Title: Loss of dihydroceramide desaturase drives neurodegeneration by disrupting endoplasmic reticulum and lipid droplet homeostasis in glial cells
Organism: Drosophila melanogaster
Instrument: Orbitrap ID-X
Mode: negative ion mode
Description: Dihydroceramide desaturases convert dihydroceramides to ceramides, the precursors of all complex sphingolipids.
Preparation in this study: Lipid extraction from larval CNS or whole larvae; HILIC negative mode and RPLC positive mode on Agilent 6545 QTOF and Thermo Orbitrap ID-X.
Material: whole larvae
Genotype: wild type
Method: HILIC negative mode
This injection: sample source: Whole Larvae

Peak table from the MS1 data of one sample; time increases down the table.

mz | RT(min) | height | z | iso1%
116.072 | 8.59 | 2.2e4 | - | -
173.009 | 8.62 | 2.4e4 | - | -
94.981 | 8.63 | 1.8e5 | - | -
112.986 | 8.63 | 1.5e4 | - | -
94.013 | 8.63 | 1.2e4 | - | -
192.023 | 8.64 | 5.9e4 | - | -
196.939 | 8.64 | 4.2e4 | - | -
119.025 | 8.64 | 3.2e4 | - | -
178.051 | 8.65 | 9.8e4 | 1 | 5
113.036 | 8.65 | 2.1e4 | - | -
157.052 | 8.65 | 1.6e4 | - | -
94.981 | 8.66 | 1.8e5 | - | -
87.009 | 8.66 | 1.2e4 | - | -
130.087 | 8.67 | 5.5e4 | - | -
94.981 | 8.70 | 1.7e5 | - | -
86.975 | 8.71 | 3.1e4 | - | -
157.052 | 8.72 | 1.6e4 | - | -
87.009 | 8.72 | 1.3e4 | - | -
112.052 | 8.75 | 4.1e4 | - | -
173.009 | 8.76 | 5.8e4 | 1 | 6
130.087 | 8.77 | 5.7e4 | - | -
119.025 | 8.78 | 3.2e4 | - | -
98.025 | 8.78 | 3.0e4 | - | -
92.025 | 8.78 | 1.7e4 | - | -
101.024 | 8.78 | 1.4e4 | - | -
166.054 | 8.78 | 1.3e4 | 1 | 12
116.072 | 8.79 | 2.2e4 | - | -
130.041 | 8.79 | 1.2e4 | - | -
129.019 | 8.81 | 5.2e4 | 1 | 5
119.025 | 8.82 | 3.1e4 | - | -
98.025 | 8.82 | 2.9e4 | - | -
157.052 | 8.82 | 1.7e4 | - | -
119.025 | 8.86 | 2.9e4 | - | -
112.986 | 8.87 | 1.4e4 | - | -
116.072 | 8.91 | 2.1e4 | - | -
178.051 | 8.92 | 9.1e4 | - | -
83.025 | 8.92 | 2.9e4 | - | -
87.009 | 8.95 | 1.3e4 | - | -
123.902 | 8.96 | 1.5e4 | - | -
98.025 | 8.98 | 3.4e4 | - | -
116.072 | 8.98 | 2.1e4 | - | -
92.025 | 8.98 | 2.0e4 | - | -
112.986 | 8.98 | 1.7e4 | - | -
117.019 | 8.98 | 1.3e4 | - | -
128.035 | 8.99 | 1.1e5 | - | -
91.022 | 8.99 | 1.0e5 | - | -
97.041 | 8.99 | 4.3e4 | - | -
135.045 | 8.99 | 4.2e4 | - | -
111.009 | 8.99 | 1.9e4 | - | -
462.067 | 9.00 | 9.3e4 | 1 | 9
96.960 | 9.00 | 4.6e4 | - | -
119.025 | 9.00 | 3.2e4 | - | -
157.052 | 9.00 | 1.7e4 | - | -
78.959 | 9.00 | 1.2e4 | - | -
88.041 | 9.01 | 9.6e4 | - | -
230.530 | 9.01 | 8.7e4 | 2 | 16
91.030 | 9.03 | 4.1e4 | - | -
113.036 | 9.04 | 2.2e4 | - | -
98.025 | 9.05 | 3.3e4 | - | -
116.072 | 9.05 | 2.3e4 | - | -
92.025 | 9.05 | 1.8e4 | - | -
87.009 | 9.05 | 1.1e4 | - | -
97.041 | 9.06 | 3.8e4 | - | -
128.035 | 9.07 | 1.1e5 | - | -
119.025 | 9.07 | 3.3e4 | - | -
100.986 | 9.07 | 1.7e4 | - | -
307.151 | 9.08 | 1.0e5 | - | -
123.902 | 9.09 | 1.5e4 | - | -
130.087 | 9.10 | 5.6e4 | - | -
94.013 | 9.10 | 1.1e4 | - | -
119.025 | 9.12 | 3.0e4 | - | -
98.025 | 9.15 | 2.9e4 | - | -
135.945 | 9.16 | 1.9e4 | - | -
96.960 | 9.19 | 3.9e4 | - | -
86.975 | 9.19 | 1.9e4 | - | -
94.981 | 9.20 | 1.8e5 | - | -
132.020 | 9.20 | 1.6e4 | - | -
119.025 | 9.21 | 3.4e4 | - | -
234.924 | 9.22 | 1.4e4 | - | -
97.041 | 9.23 | 4.1e4 | - | -
135.945 | 9.23 | 2.1e4 | - | -
130.041 | 9.23 | 1.2e4 | - | -
196.939 | 9.24 | 3.5e4 | - | -
94.981 | 9.25 | 1.7e5 | - | -
118.051 | 9.25 | 1.6e4 | - | -
87.009 | 9.25 | 1.2e4 | - | -
94.013 | 9.26 | 1.2e4 | - | -
133.014 | 9.27 | 2.9e4 | - | -
130.041 | 9.29 | 1.2e4 | 1 | 9
94.981 | 9.30 | 1.8e5 | - | -
130.087 | 9.30 | 5.3e4 | - | -
157.052 | 9.30 | 2.1e4 | - | -
92.025 | 9.32 | 1.7e4 | - | -
93.001 | 9.34 | 2.2e4 | - | -
116.025 | 9.34 | 1.6e4 | 1 | 8
101.024 | 9.35 | 1.7e4 | - | -
112.986 | 9.35 | 1.6e4 | - | -
94.013 | 9.35 | 1.3e4 | 1 | 10
130.041 | 9.36 | 1.2e4 | - | -
93.001 | 9.37 | 2.9e4 | - | -
